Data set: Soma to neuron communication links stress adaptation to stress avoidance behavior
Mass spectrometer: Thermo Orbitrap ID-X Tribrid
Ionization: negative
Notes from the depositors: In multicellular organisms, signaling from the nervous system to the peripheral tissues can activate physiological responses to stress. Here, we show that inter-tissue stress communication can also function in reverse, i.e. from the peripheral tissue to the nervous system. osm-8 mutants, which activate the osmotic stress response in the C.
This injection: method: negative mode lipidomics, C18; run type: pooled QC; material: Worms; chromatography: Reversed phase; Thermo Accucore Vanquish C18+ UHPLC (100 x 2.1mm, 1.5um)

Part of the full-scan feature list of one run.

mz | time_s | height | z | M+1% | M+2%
501.2701 | 67 | 7.6e4 | - | - | -
551.3074 | 67 | 7.3e4 | - | - | -
479.2494 | 67 | 7.2e4 | - | - | -
339.2173 | 67 | 6.3e4 | - | - | -
425.2906 | 67 | 5.9e4 | - | - | -
365.2325 | 67 | 4.8e4 | - | - | -
473.1999 | 69 | 3.1e5 | - | - | -
416.0215 | 69 | 3.0e5 | - | - | -
285.2070 | 69 | 2.6e5 | - | - | -
445.0658 | 69 | 2.6e5 | - | - | -
269.1393 | 69 | 2.2e5 | - | - | -
283.1913 | 69 | 2.1e5 | 1 | 28 | -
321.1705 | 69 | 2.1e5 | - | - | -
269.1756 | 69 | 1.8e5 | - | - | -
325.2018 | 69 | 1.8e5 | - | - | -
343.2122 | 69 | 1.7e5 | - | - | -
510.9888 | 69 | 1.7e5 | - | - | -
503.2492 | 69 | 1.4e5 | - | - | -
347.2072 | 69 | 1.4e5 | - | - | -
433.2439 | 69 | 1.3e5 | - | - | -
435.2600 | 69 | 1.1e5 | - | - | -
549.2910 | 69 | 1.1e5 | - | - | -
351.2172 | 69 | 1.1e5 | - | - | -
453.2342 | 69 | 1.1e5 | - | - | -
517.2650 | 69 | 1.1e5 | - | - | -
503.2859 | 69 | 1.0e5 | - | - | -
425.3268 | 69 | 1.0e5 | - | - | -
250.1527 | 69 | 9.9e4 | - | - | -
253.1807 | 69 | 9.9e4 | - | - | -
355.2851 | 69 | 9.7e4 | - | - | -
463.2549 | 69 | 9.4e4 | - | - | -
441.3219 | 69 | 9.3e4 | - | - | -
397.1864 | 69 | 9.2e4 | - | - | -
383.2435 | 69 | 9.2e4 | - | - | -
471.2232 | 69 | 9.0e4 | - | - | -
299.0813 | 69 | 8.1e4 | - | - | -
507.2807 | 69 | 8.1e4 | - | - | -
307.1913 | 69 | 7.9e4 | - | - | -
447.1867 | 69 | 7.9e4 | - | - | -
435.1869 | 69 | 7.7e4 | - | - | -
